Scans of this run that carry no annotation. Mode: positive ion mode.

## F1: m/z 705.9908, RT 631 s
m/z  Abundance
144.0757  1000
177.1106  811
133.0851  708
188.1013  633
166.0888  563
377.2162  501
421.2423  489
210.1158  421
221.1380  400
333.1898  362
701.3901  275
232.1269  240
513.3747  236
657.3706  234
465.2699  216
131.0692  194
393.2181  189
254.1402  188

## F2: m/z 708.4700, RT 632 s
m/z  Abundance
708.4630  1000
144.0755  37
177.1117  35
133.0857  30
166.0890  29
188.1036  22
377.2153  19
210.1127  11
333.1880  8
443.3020  8
499.3574  8
331.1782  8
701.3880  8
276.1504  7
178.1145  7
557.4072  7
683.3881  7
485.3451  7

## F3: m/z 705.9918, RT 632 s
m/z  Abundance
177.1117  1000
166.0892  809
133.0852  733
144.0764  628
188.1020  533
333.1879  423
421.2418  402
221.1374  391
377.2140  390
210.1148  277
289.1602  238
701.3859  206
419.2256  188
175.0956  168
513.3770  162
155.0990  145
657.3683  145
385.3713  144

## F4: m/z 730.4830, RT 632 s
m/z  Abundance
730.4766  1000
686.4448  66
133.0840  64
377.2080  61
188.1020  54
177.1087  45
687.4572  36
728.4985  36

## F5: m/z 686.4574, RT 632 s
m/z  Abundance
686.4495  1000
144.0752  51
166.0877  37
133.0857  34
377.2167  27
177.1108  26
188.1029  19
422.2426  15
421.2405  14
210.1147  13
232.1305  11
657.3678  10
499.3639  10
305.1639  9
333.1867  9
419.2272  8
683.4362  8
378.2184  8

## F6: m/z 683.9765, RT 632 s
m/z  Abundance
177.1120  1000
133.0860  802
166.0900  717
144.0758  650
333.1868  341
377.2138  276
188.1025  268
221.1373  255
421.2401  198
117.0904  149
210.1143  144
124.0785  141
485.3424  127
463.2475  117
314.2412  115
457.3156  114
175.0966  112
289.1610  107

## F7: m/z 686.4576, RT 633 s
m/z  Abundance
686.4505  1000
144.0761  39
133.0851  25
177.1113  24
166.0891  20
188.1013  12
377.2126  12
421.2440  11
221.1389  9
232.1280  9
419.2239  7
210.1142  7
333.1859  7
499.3592  7
378.2196  7
455.3302  6
334.1907  6
276.1588  5

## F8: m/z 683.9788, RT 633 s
m/z  Abundance
133.0863  1000
177.1117  705
166.0897  459
377.2130  408
144.0752  391
221.1379  374
188.1021  365
333.1882  285
421.2418  233
265.1653  194
232.1278  190
210.1162  182
441.3115  182
529.3832  155
341.3394  142
375.2016  134
499.3583  130
422.2446  125

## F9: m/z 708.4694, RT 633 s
m/z  Abundance
708.4633  1000
133.0862  57
166.0897  50
144.0753  38
177.1110  35
421.2445  24
333.1906  23
375.1927  21
377.2203  19

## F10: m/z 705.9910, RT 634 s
m/z  Abundance
133.0852  1000
177.1109  771
144.0765  726
166.0891  573
703.4908  556
232.1230  502
188.1018  404
210.1102  331
664.4344  307
221.1357  285
289.1624  273
331.1730  258
377.2147  253
665.4451  249
463.2584  242
657.3797  231
499.3548  202

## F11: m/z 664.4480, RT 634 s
m/z  Abundance
133.0851  1000
144.0761  722
188.1034  618
377.2108  519
333.1875  470
177.1111  468
166.0889  390
421.2432  333
657.3658  306
499.3571  229
523.2699  228
221.1375  186
134.0883  184
380.2811  179
661.9458  175
254.1411  172
525.2860  160
469.3537  159

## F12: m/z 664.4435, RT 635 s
m/z  Abundance
664.4387  1000
133.0862  29
166.0897  23
177.1117  21
144.0757  20
188.1024  18
377.2188  14
221.1365  13
421.2463  11
210.1181  10
333.1885  9
463.2549  7
657.3705  7
469.3480  6
662.4551  6
441.3145  6
471.3325  6
134.0892  5

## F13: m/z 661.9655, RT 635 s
m/z  Abundance
144.0768  1000
133.0855  982
177.1118  876
166.0890  696
377.2160  533
421.2406  365
188.1015  358
221.1381  323
333.1900  276
210.1150  265
289.1640  231
155.1011  196
657.3717  195
569.3112  181
513.3842  158
232.1268  155
483.3667  155
463.2466  152

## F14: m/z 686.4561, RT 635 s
m/z  Abundance
686.4512  1000
133.0851  57
144.0763  52
177.1116  33
166.0885  25
188.1035  18
421.2430  18
377.2155  18
210.1120  18
221.1358  16
657.3519  14
567.2898  13
419.2332  13
378.2231  12
232.1296  12
243.1262  12
333.1892  12
551.3098  11

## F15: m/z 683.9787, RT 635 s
m/z  Abundance
133.0865  1000
144.0760  994
177.1125  977
166.0903  739
377.2141  413
421.2446  373
188.1048  365
221.1364  324
341.3440  249
567.3052  239
333.1894  235
309.1947  216
210.1164  202
265.1660  178
375.1956  174
465.2628  174
457.3202  171

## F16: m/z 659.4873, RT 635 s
m/z  Abundance
144.0763  1000
133.0858  949
177.1124  793
166.0889  742
188.1022  465
221.1389  422
210.1139  270
333.1871  268
377.2166  232
657.3672  169
421.2411  161
613.3348  154
289.1631  149
455.3359  146
314.2378  145
102.0672  142
471.3345  136
178.1163  130

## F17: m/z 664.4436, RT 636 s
m/z  Abundance
664.4391  1000
144.0758  54
133.0856  26
166.0885  23
177.1115  22
377.2177  19
333.1892  13
188.1029  12
210.1130  12
232.1311  10
421.2422  10
221.1396  8
661.4789  8
543.3973  8
134.0911  7
375.1984  6
515.3625  6
287.1475  6

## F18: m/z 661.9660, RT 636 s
m/z  Abundance
133.0868  1000
144.0762  961
177.1125  908
659.4697  824
188.1020  707
166.0884  685
333.1896  488
221.1393  404
210.1132  346
657.3687  304
289.1641  297
377.2153  271
465.2673  222
463.2492  210
514.3831  197
421.2406  194
613.3422  191
419.2243  185

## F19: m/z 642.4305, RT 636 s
m/z  Abundance
642.4263  1000
144.0766  37
177.1107  34
133.0864  25
166.0892  18
377.2119  15
188.1025  12
210.1170  11
333.1870  7
421.2417  7
523.2714  6
375.1982  5
499.3582  5

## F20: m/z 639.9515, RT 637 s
m/z  Abundance
177.1124  1000
133.0853  892
144.0775  564
166.0895  522
188.1024  430
377.2120  377
221.1383  373
333.1888  280
210.1142  227
421.2423  212
613.3369  187
569.3171  184
485.3467  175
331.1750  159
527.3935  154
419.2284  146
557.3995  133
232.1275  133

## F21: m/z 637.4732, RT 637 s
m/z  Abundance
133.0860  1000
177.1120  917
144.0767  841
188.1029  500
377.2144  490
166.0887  403
221.1385  334
421.2423  296
333.1908  273
210.1134  225
102.0685  189
117.0903  170
613.3380  149
232.1307  142
155.0976  141
124.0823  137
309.1888  131
199.1274  118

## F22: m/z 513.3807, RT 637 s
m/z  Abundance
513.3776  1000
511.3978  74
453.3623  30

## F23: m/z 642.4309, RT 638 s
m/z  Abundance
642.4258  1000
144.0749  25
133.0859  25
177.1105  20
333.1896  18
166.0893  17
377.2160  14
421.2425  12
188.1026  12
210.1167  9
221.1393  9
419.2253  7
289.1592  7
613.3442  6
485.3394  6
465.2725  6
569.3115  5

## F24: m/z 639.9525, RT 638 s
m/z  Abundance
133.0860  1000
144.0759  616
166.0889  515
177.1115  448
188.1029  414
377.2153  304
221.1376  273
333.1884  255
210.1148  217
421.2425  172
419.2233  153
613.3389  148
435.2200  111
471.3318  93
232.1275  92
289.1634  91
134.0867  88
595.3423  86

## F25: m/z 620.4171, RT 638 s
m/z  Abundance
620.4132  1000
144.0763  39
177.1118  31
133.0854  30
188.1006  26
421.2421  15
419.2225  14
377.2174  13
221.1379  13
166.0909  12
613.3434  11
210.1143  11
333.1902  10
289.1553  10
485.3436  9
465.2760  8
617.4587  8
463.2587  6

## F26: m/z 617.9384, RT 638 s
m/z  Abundance
615.4454  1000
177.1115  896
133.0864  856
144.0770  851
166.0895  738
377.2158  648
333.1870  275
188.1039  268
221.1387  247
421.2404  238
210.1148  196
613.3401  186
419.2270  156
375.2021  155
529.3622  147
265.1638  145
499.3646  138
614.3525  132

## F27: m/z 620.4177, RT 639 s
m/z  Abundance
620.4127  1000
144.0757  29
133.0856  23
177.1121  19
166.0906  15
377.2171  15
333.1888  14
188.1030  11
421.2426  10
613.3390  7
375.2002  6
221.1383  6
569.3177  6
614.3428  6
210.1169  6
471.3290  6

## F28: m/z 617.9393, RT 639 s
m/z  Abundance
133.0858  1000
144.0757  965
177.1113  937
377.2147  647
615.4408  613
188.1028  545
166.0891  501
613.3405  381
221.1389  364
421.2435  344
210.1144  274
333.1876  231
117.0924  179
499.3626  172
525.2864  169
419.2263  161
471.3281  154
331.1728  152

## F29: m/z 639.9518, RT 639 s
m/z  Abundance
133.0857  1000
166.0884  897
144.0759  714
177.1131  695
377.2210  533
188.1027  507
421.2360  413
232.1233  387
598.3922  338
199.1246  318
513.3619  303
210.1148  284
427.3095  277
333.1881  275
483.3630  267
551.3107  247
599.4048  243

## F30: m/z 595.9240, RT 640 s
m/z  Abundance
177.1118  1000
133.0853  745
144.0760  678
166.0888  555
188.1009  445
377.2174  394
221.1355  379
333.1867  368
210.1157  345
421.2414  317
569.3128  256
419.2288  223
289.1642  184
232.1258  183
331.1754  172
134.0885  171
422.2470  158
175.0941  151

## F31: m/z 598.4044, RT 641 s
m/z  Abundance
598.3995  1000
177.1118  25
144.0755  25
133.0861  19
166.0885  15
377.2155  13
333.1869  13
421.2379  11
188.1034  11
221.1390  9
569.3135  8
232.1310  7
210.1147  7
471.3327  6
378.2192  6
525.2850  5
567.2979  5

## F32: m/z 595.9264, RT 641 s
m/z  Abundance
133.0862  1000
177.1120  928
144.0765  783
166.0891  531
377.2157  401
188.1020  306
333.1908  298
421.2406  288
221.1379  259
210.1158  238
569.3145  210
331.1717  156
378.2173  150
232.1275  144
457.3086  143
102.0672  141
463.2517  141
419.2254  138

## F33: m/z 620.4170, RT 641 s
m/z  Abundance
620.4112  1000
144.0760  48
166.0890  45
177.1110  36
333.1858  27
188.1024  25
133.0859  20
377.2196  18
613.3426  15
221.1368  14
529.3574  14
421.2422  14
499.3605  13
199.0923  12
557.3911  12
465.2692  11
378.2119  10
513.3666  10

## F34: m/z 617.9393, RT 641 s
m/z  Abundance
133.0857  1000
144.0769  889
166.0889  744
177.1127  716
188.1021  643
377.2154  478
421.2404  409
333.1868  375
419.2224  346
615.4496  333
221.1375  317
232.1307  267
613.3411  257
155.0956  245
455.3439  232
529.3622  232
378.2118  229
375.1978  220

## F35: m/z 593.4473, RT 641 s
m/z  Abundance
133.0857  1000
177.1119  688
144.0764  538
166.0898  305
377.2130  291
333.1885  278
221.1378  275
188.1027  271
421.2403  199
124.0795  145
210.1141  134
419.2296  133
155.0977  128
529.3765  121
102.0673  116
569.3128  115
513.3743  113
570.3080  104

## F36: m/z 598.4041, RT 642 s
m/z  Abundance
598.3980  1000
144.0755  40
377.2172  33
133.0862  28
177.1111  28
166.0905  17
421.2401  15
569.3096  15
188.1033  14
419.2247  11
331.1714  10
378.2190  9
435.2176  9
333.1864  8
551.3076  8
595.3300  8
221.1392  8
544.3762  7

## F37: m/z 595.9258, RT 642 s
m/z  Abundance
177.1111  1000
133.0860  961
144.0769  917
166.0887  840
377.2126  643
333.1851  505
221.1347  475
569.3204  402
188.1026  300
210.1136  266
463.2515  255
265.1633  248
419.2293  242
421.2409  239
287.1463  219
525.2881  218
378.2269  212
375.1993  185

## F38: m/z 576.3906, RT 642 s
m/z  Abundance
576.3853  1000
166.0895  26
177.1112  26
133.0851  25
144.0766  21
377.2140  16
221.1388  12
188.1011  11
421.2408  9
569.3071  9
525.2845  8
333.1899  7
134.0894  6
117.0894  5
419.2257  5

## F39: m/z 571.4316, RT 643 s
m/z  Abundance
133.0856  1000
166.0889  548
144.0759  503
177.1118  473
377.2141  276
188.1020  250
569.3148  200
221.1389  179
421.2386  150
210.1154  128
155.0968  126
333.1889  125
419.2244  121
289.1597  95
265.1630  92
124.0786  89
178.1170  89
427.3053  89

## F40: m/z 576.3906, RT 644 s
m/z  Abundance
576.3847  1000
166.0893  27
177.1106  27
133.0846  24
377.2174  20
144.0765  20
333.1865  19
525.2874  18
421.2408  14
569.3162  13
188.1043  11
435.2202  9
178.1122  9
375.1995  8
419.2267  8
507.2814  8
441.3214  7
513.3743  7

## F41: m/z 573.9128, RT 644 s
m/z  Abundance
133.0853  1000
144.0758  969
177.1118  689
166.0895  546
377.2131  432
569.3134  296
188.1023  271
571.4184  247
421.2398  236
333.1887  199
117.0902  181
375.1967  178
221.1392  174
210.1145  161
331.1696  157
525.2823  150
289.1624  136
349.1843  125

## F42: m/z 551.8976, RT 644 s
m/z  Abundance
144.0758  1000
177.1118  953
133.0845  816
377.2120  627
221.1360  517
166.0887  474
421.2419  423
333.1865  328
525.2914  306
188.1034  296
526.2955  204
289.1605  186
178.1167  177
422.2515  173
485.3415  172
124.0783  166
265.1698  166
117.0937  163

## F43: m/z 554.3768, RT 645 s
m/z  Abundance
554.3732  1000
133.0863  46
144.0766  42
177.1134  32
333.1884  21
377.2163  17
166.0909  16
525.2845  16
375.2044  15
289.1576  13
221.1384  12
481.2635  11
421.2425  10
441.3165  10
188.1014  10
419.2269  10
427.2969  10
463.2610  9

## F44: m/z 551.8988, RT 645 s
m/z  Abundance
144.0761  1000
133.0853  928
177.1117  713
166.0897  535
377.2131  521
525.2937  364
421.2383  339
188.1035  303
221.1405  242
375.1965  239
102.0652  212
333.1884  212
419.2252  196
155.0998  180
463.2494  177
134.0905  175
471.3333  173
117.0920  163

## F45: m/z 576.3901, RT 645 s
m/z  Abundance
576.3878  1000
144.0780  72
333.1889  49
177.1113  46
133.0848  43
166.0884  43
421.2427  32
569.3177  28
570.3069  27

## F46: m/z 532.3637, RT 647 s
m/z  Abundance
532.3596  1000
133.0858  41
144.0755  34
525.2890  29
166.0896  27
177.1114  26
188.1013  20
377.2149  20
481.2636  18
421.2412  15
333.1880  12
375.2000  10
178.1179  9
289.1602  9
221.1381  8
471.3320  8
485.3400  8
455.3215  8

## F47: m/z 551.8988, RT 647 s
m/z  Abundance
177.1116  1000
133.0852  816
144.0761  620
166.0911  395
419.2227  290
221.1401  275
377.2157  247
421.2427  238
375.2021  214
525.2845  204
333.1897  182
499.3615  175
210.1166  172
178.1134  158
443.3065  156
481.2676  146

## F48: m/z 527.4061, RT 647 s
m/z  Abundance
133.0863  1000
144.0761  954
177.1123  856
525.2899  696
377.2130  428
166.0899  348
421.2409  321
333.1874  286
210.1171  231
188.1029  221
221.1381  213
419.2267  207
463.2522  199
124.0785  175
481.2639  169
441.3176  165
455.3418  136
413.2863  134

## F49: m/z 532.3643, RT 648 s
m/z  Abundance
532.3577  1000
133.0862  45
525.2888  43
144.0751  41
177.1113  40
377.2128  32
333.1890  25
419.2281  21
188.1005  19
481.2672  17
166.0895  15
485.3397  14
221.1394  14
421.2375  13
210.1182  12
199.0928  10
117.0923  10
526.2926  10

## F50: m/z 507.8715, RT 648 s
m/z  Abundance
144.0753  1000
133.0851  897
377.2139  684
177.1116  642
481.2611  558
166.0889  467
333.1842  451
437.2341  331
331.1652  316
221.1342  300
482.2535  285
188.1057  274
421.2384  274
199.0963  250
441.3187  230
391.1830  222
243.1199  199
427.3028  174

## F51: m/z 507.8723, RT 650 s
m/z  Abundance
177.1127  1000
133.0862  757
144.0743  748
481.2611  611
221.1392  542
166.0903  473
333.1845  455
377.2126  421
378.2245  313
419.2301  301
188.1035  290
479.2419  267
482.2635  267
178.1180  261
375.1999  244
463.2499  244
437.2306  225

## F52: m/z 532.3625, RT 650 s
m/z  Abundance
532.3563  1000
144.0760  80
133.0851  70
177.1118  54
525.2905  48
166.0889  46
188.1011  45
481.2635  40

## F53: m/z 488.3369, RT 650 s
m/z  Abundance
488.3313  1000
133.0861  58
177.1087  45
377.2107  44
333.1841  43

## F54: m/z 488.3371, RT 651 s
m/z  Abundance
488.3328  1000
481.2614  50
133.0856  42
144.0758  38
166.0893  24
177.1127  24
482.2663  20
443.2971  17
217.1035  14

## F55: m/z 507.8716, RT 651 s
m/z  Abundance
177.1098  1000
144.0743  933
331.1774  537
333.1890  500
133.0868  477
421.2382  463
481.2647  413
221.1400  403
188.1013  380
377.2146  357

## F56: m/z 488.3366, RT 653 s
m/z  Abundance
488.3331  1000
144.0733  77
177.1143  61
481.2673  51

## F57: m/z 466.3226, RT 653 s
m/z  Abundance
283.2638  1000
466.3181  829
284.2636  121

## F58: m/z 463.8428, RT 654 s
m/z  Abundance
133.0840  1000

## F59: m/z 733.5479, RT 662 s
m/z  Abundance
733.5427  1000

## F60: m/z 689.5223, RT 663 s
m/z  Abundance
689.5193  1000
687.5002  13

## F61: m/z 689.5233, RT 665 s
m/z  Abundance
689.5194  1000

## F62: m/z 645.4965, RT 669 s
m/z  Abundance
645.4918  1000
643.4850  64

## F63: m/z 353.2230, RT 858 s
m/z  Abundance
230.1398  1000
148.0864  600
231.1414  255
124.0877  233
189.1113  130
172.0836  104
213.1150  60
271.1674  51

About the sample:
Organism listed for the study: Homo sapiens
Acquired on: maXis
Health: no asthma
Material: child mattress dust
Project: Mattress Dust
MassIVE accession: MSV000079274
